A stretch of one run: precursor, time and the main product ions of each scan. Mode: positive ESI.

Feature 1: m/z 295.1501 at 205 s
pk 96.087 27
pk 107.084 42
pk 109.101 46
pk 149.139 46
pk 167.144 100
pk 209.122 32
pk 231.155 32
pk 237.120 40
pk 276.212 42
pk 293.159 39

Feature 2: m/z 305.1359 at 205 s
pk 145.103 18
pk 159.082 18
pk 174.066 23
pk 174.092 16
pk 205.109 16
pk 233.165 18
pk 283.031 28
pk 303.118 15
pk 303.148 22
pk 305.133 100

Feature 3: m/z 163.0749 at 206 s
pk 103.061 26
pk 105.031 100

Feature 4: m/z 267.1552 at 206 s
pk 81.062 8
pk 159.039 10
pk 163.083 8
pk 165.082 8
pk 197.120 9
pk 249.105 14
pk 251.171 8
pk 263.048 8
pk 265.138 10
pk 267.152 100

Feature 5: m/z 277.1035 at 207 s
pk 97.105 7
pk 154.047 8
pk 187.092 8
pk 225.048 6
pk 228.968 5
pk 234.056 7
pk 253.032 7
pk 254.071 7
pk 261.033 6
pk 277.102 100

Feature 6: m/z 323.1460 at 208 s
pk 105.071 5
pk 151.075 5
pk 178.987 5
pk 181.049 8
pk 213.045 5
pk 251.053 5
pk 265.254 8
pk 305.215 6
pk 321.163 21
pk 323.144 100

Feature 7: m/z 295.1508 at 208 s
pk 95.032 7
pk 105.041 6
pk 105.069 6
pk 179.101 6
pk 237.117 6
pk 251.131 6
pk 276.173 6
pk 277.225 6
pk 293.171 10
pk 295.152 100

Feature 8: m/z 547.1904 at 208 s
pk 233.075 12
pk 234.083 5
pk 261.103 3
pk 323.171 3
pk 335.184 4
pk 337.101 100
pk 338.105 18
pk 339.096 3
pk 339.119 3
pk 514.229 3

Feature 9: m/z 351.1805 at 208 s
pk 167.077 16
pk 175.111 19
pk 218.083 14
pk 287.185 14
pk 293.151 15
pk 306.223 18
pk 333.145 15
pk 333.192 25
pk 349.162 100
pk 349.195 90

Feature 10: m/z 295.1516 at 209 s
pk 123.079 19
pk 191.114 21
pk 227.081 18
pk 250.187 19
pk 259.160 16
pk 277.108 18
pk 277.171 22
pk 279.193 35
pk 293.172 33
pk 295.148 100

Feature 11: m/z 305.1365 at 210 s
pk 96.047 7
pk 107.084 7
pk 145.085 7
pk 151.058 8
pk 213.163 8
pk 245.114 7
pk 259.151 7
pk 287.075 7
pk 303.158 8
pk 305.135 100

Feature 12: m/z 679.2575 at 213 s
pk 335.155 4
pk 337.104 73
pk 338.108 5
pk 339.115 4
pk 363.172 6
pk 365.131 100
pk 365.193 5
pk 366.137 23
pk 367.141 6
pk 367.209 5

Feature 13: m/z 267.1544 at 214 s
pk 123.083 6
pk 127.093 7
pk 149.115 6
pk 165.062 7
pk 165.155 9
pk 189.091 6
pk 207.099 9
pk 225.111 11
pk 249.142 11
pk 267.155 100

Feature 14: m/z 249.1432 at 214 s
pk 186.094 25
pk 195.215 6
pk 207.098 8
pk 211.027 10
pk 231.074 8
pk 231.150 12
pk 232.140 13
pk 233.100 17
pk 245.040 14
pk 249.141 100

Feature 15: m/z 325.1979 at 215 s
pk 83.047 19
pk 181.050 47
pk 183.098 26
pk 185.155 21
pk 288.206 24
pk 291.202 20
pk 307.136 22
pk 309.194 30
pk 323.176 24
pk 325.198 100

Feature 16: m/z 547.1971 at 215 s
pk 233.076 21
pk 234.082 2
pk 335.196 2
pk 337.016 4
pk 337.103 100
pk 338.079 5
pk 338.110 20
pk 339.122 6
pk 365.138 3

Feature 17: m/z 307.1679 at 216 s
pk 107.033 50
pk 107.050 41
pk 131.044 32
pk 135.116 34
pk 159.058 31
pk 185.134 30
pk 231.144 34
pk 289.173 55
pk 305.135 38
pk 307.165 100

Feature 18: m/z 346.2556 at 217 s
pk 106.037 25
pk 125.057 14
pk 160.016 9
pk 160.111 12
pk 164.080 21
pk 265.179 10
pk 293.210 11
pk 309.154 12
pk 311.208 11
pk 346.256 100

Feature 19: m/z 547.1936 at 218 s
pk 125.061 5
pk 163.066 4
pk 233.074 15
pk 249.119 3
pk 287.185 4
pk 335.165 6
pk 337.019 6
pk 337.100 100
pk 338.113 28
pk 339.125 4

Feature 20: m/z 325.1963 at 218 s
pk 135.087 32
pk 151.108 32
pk 187.134 26
pk 245.070 33
pk 247.102 27
pk 291.193 36
pk 302.178 25
pk 307.175 100
pk 309.196 26
pk 323.180 27

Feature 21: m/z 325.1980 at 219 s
pk 91.054 13
pk 207.099 14
pk 271.136 14
pk 289.184 21
pk 291.187 20
pk 307.193 47
pk 309.173 26
pk 309.208 18
pk 323.183 16
pk 325.195 100

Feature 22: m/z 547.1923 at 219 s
pk 203.074 4
pk 233.034 5
pk 233.076 22
pk 265.143 3
pk 291.159 4
pk 336.978 4
pk 337.103 100
pk 338.107 19
pk 339.115 5
pk 365.127 3

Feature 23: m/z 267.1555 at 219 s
pk 97.081 11
pk 146.038 15
pk 161.091 11
pk 167.063 14
pk 192.079 10
pk 206.046 11
pk 222.090 13
pk 248.236 11
pk 249.139 11
pk 267.154 100

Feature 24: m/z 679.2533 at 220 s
pk 335.128 2
pk 337.105 53
pk 337.191 3
pk 338.103 10
pk 363.143 3
pk 365.134 100
pk 366.135 22
pk 366.205 3
pk 367.143 3
pk 367.212 5

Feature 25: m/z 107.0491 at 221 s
pk 88.929 8
pk 107.051 100

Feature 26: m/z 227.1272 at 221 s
pk 85.069 6
pk 105.020 7
pk 123.080 7
pk 163.110 15
pk 171.093 7
pk 209.107 8
pk 209.128 8
pk 209.153 10
pk 211.106 10
pk 227.124 100

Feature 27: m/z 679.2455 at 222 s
pk 337.103 43
pk 338.109 13
pk 351.216 4
pk 362.204 3
pk 363.174 6
pk 365.136 100
pk 366.138 18
pk 367.150 3
pk 367.185 3
pk 367.208 4

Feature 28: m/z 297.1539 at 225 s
pk 153.091 33
pk 173.135 32
pk 177.084 44
pk 183.136 29
pk 209.119 100
pk 237.148 29
pk 239.232 30
pk 263.156 31
pk 281.144 30
pk 295.184 52

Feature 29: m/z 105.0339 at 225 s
pk 103.053 21
pk 105.035 100

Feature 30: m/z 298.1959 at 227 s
pk 127.074 62
pk 133.060 88
pk 133.099 77
pk 141.091 66
pk 151.112 73
pk 169.127 62
pk 191.074 100
pk 243.212 62
pk 261.191 82
pk 279.186 63

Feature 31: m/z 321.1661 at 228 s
pk 123.044 7
pk 131.082 7
pk 163.079 7
pk 197.076 7
pk 204.049 7
pk 261.172 7
pk 271.031 7
pk 305.173 20
pk 319.154 12
pk 321.169 100

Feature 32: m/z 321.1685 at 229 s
pk 91.060 22
pk 179.100 21
pk 204.076 35
pk 233.150 24
pk 239.132 27
pk 243.012 30
pk 261.104 27
pk 303.206 27
pk 319.148 47
pk 321.170 100

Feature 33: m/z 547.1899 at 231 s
pk 233.034 4
pk 233.078 13
pk 283.141 4
pk 335.184 13
pk 336.173 4
pk 337.105 100
pk 338.094 10
pk 338.117 12
pk 365.033 4
pk 441.237 4

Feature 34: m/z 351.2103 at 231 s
pk 134.051 3
pk 155.078 3
pk 176.142 3
pk 186.126 3
pk 313.268 3
pk 331.183 3
pk 349.109 3
pk 349.157 8
pk 349.197 18
pk 351.209 100

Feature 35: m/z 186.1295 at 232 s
pk 121.104 15
pk 125.101 13
pk 127.088 13
pk 141.037 16
pk 145.104 16
pk 163.097 14
pk 163.111 16
pk 167.108 15
pk 169.124 13
pk 186.129 100

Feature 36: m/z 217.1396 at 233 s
pk 105.034 19
pk 115.065 13
pk 135.092 13
pk 140.982 16
pk 153.096 13
pk 153.130 14
pk 160.958 21
pk 181.126 14
pk 183.100 13
pk 217.139 100

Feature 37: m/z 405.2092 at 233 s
pk 125.050 23
pk 157.080 24
pk 163.074 23
pk 217.079 31
pk 227.133 67
pk 346.159 24
pk 385.213 31
pk 387.199 100
pk 388.212 31
pk 403.244 41

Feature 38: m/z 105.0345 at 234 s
pk 105.034 100
pk 105.075 23
pk 105.178 4

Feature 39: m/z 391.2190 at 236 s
pk 104.992 29
pk 214.061 29
pk 231.129 40
pk 245.139 48
pk 355.212 61
pk 371.259 33
pk 373.180 36
pk 373.213 100
pk 374.230 50
pk 389.182 100

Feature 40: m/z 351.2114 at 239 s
pk 157.105 5
pk 164.984 5
pk 173.076 6
pk 197.128 5
pk 259.157 6
pk 268.189 5
pk 331.186 4
pk 333.163 5
pk 349.190 56
pk 351.211 100

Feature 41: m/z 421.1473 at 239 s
pk 125.100 13
pk 185.135 15
pk 223.092 17
pk 229.140 50
pk 261.109 26
pk 351.247 14
pk 367.174 17
pk 419.158 22
pk 419.229 63
pk 421.144 100

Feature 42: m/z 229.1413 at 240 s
pk 109.101 20
pk 121.978 7
pk 149.050 8
pk 149.068 14
pk 166.054 10
pk 183.169 8
pk 210.156 8
pk 211.098 14
pk 211.178 8
pk 229.144 100

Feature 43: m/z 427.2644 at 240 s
pk 109.062 9
pk 175.074 9
pk 209.161 12
pk 267.088 8
pk 285.132 8
pk 341.741 10
pk 366.130 9
pk 425.205 31
pk 425.240 39
pk 427.263 100

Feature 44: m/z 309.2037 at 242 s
pk 105.034 11
pk 181.125 12
pk 193.128 10
pk 223.105 11
pk 223.133 17
pk 224.072 9
pk 245.184 10
pk 274.188 9
pk 291.190 28
pk 309.202 100

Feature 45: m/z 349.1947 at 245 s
pk 105.036 6
pk 125.099 5
pk 209.083 7
pk 272.110 5
pk 293.208 10
pk 294.208 5
pk 347.149 9
pk 347.179 15
pk 347.210 11
pk 349.197 100

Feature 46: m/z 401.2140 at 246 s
pk 125.098 25
pk 156.112 24
pk 165.037 27
pk 189.107 31
pk 193.052 32
pk 227.125 27
pk 228.136 35
pk 399.282 36
pk 399.305 42
pk 401.220 100

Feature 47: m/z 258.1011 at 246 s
pk 95.086 67
pk 149.014 40
pk 154.007 39
pk 154.095 32
pk 163.079 98
pk 164.074 100
pk 215.018 50
pk 239.118 34
pk 240.126 46
pk 241.127 41

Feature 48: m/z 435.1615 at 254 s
pk 165.094 2
pk 227.130 4
pk 235.130 9
pk 270.062 2
pk 317.140 2
pk 325.244 2
pk 417.316 3
pk 433.226 13
pk 433.247 12
pk 435.162 100

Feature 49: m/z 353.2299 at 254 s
pk 159.103 8
pk 160.116 7
pk 209.113 8
pk 235.132 9
pk 255.167 8
pk 261.174 7
pk 333.204 13
pk 335.203 10
pk 351.209 100
pk 353.225 74

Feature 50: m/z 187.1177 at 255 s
pk 109.103 70
pk 133.089 50
pk 169.119 65
pk 181.101 100

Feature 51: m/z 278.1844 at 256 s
pk 112.120 52
pk 127.068 62
pk 160.977 50
pk 178.079 75
pk 190.047 65
pk 225.182 61
pk 233.120 100
pk 234.136 56
pk 241.182 51
pk 243.146 56

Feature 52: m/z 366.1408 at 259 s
pk 101.056 7
pk 173.116 13
pk 243.095 7
pk 251.133 7
pk 273.144 7
pk 273.177 10
pk 293.146 7
pk 347.225 20
pk 364.222 7
pk 366.139 100

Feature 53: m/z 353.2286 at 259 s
pk 109.064 21
pk 109.104 12
pk 125.100 12
pk 133.094 17
pk 209.115 11
pk 255.078 14
pk 335.187 11
pk 351.164 30
pk 351.210 46
pk 353.229 100

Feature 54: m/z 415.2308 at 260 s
pk 125.087 7
pk 189.110 7
pk 225.113 5
pk 227.122 17
pk 228.118 5
pk 397.201 5
pk 397.225 6
pk 398.219 6
pk 413.180 9
pk 415.235 100

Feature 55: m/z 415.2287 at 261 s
pk 98.104 71
pk 164.101 76
pk 211.131 73
pk 235.133 100
pk 306.271 68
pk 359.242 83
pk 370.237 73
pk 379.229 68
pk 413.200 88
pk 413.230 97

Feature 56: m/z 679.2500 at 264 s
pk 337.052 8
pk 337.101 52
pk 338.111 17
pk 349.192 14
pk 351.211 41
pk 352.214 5
pk 353.227 40
pk 365.135 100
pk 366.132 25
pk 367.143 9

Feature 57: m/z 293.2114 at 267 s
pk 95.089 24
pk 105.067 27
pk 109.072 33
pk 177.135 26
pk 195.119 24
pk 267.043 28
pk 275.125 25
pk 275.199 100
pk 277.217 37
pk 291.128 24

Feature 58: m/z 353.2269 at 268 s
pk 125.094 3
pk 183.153 3
pk 187.140 2
pk 260.210 3
pk 261.215 2
pk 267.140 3
pk 291.156 3
pk 303.132 3
pk 351.206 44
pk 353.223 100

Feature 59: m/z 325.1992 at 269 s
pk 99.083 21
pk 105.069 22
pk 247.163 28
pk 280.208 22
pk 291.159 26
pk 291.200 22
pk 307.191 100
pk 314.143 22
pk 323.201 25
pk 325.199 52

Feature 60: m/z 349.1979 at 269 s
pk 171.101 14
pk 173.116 20
pk 189.107 17
pk 287.048 13
pk 301.194 16
pk 311.236 12
pk 345.114 14
pk 347.173 25
pk 347.200 20
pk 349.198 100

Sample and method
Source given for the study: environmental samples
Instrument: maXis
Treatment: cadaver decomposition
Method: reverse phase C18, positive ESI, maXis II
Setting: semi-arid steppe facility
Material: soil swab near human cadaver
Data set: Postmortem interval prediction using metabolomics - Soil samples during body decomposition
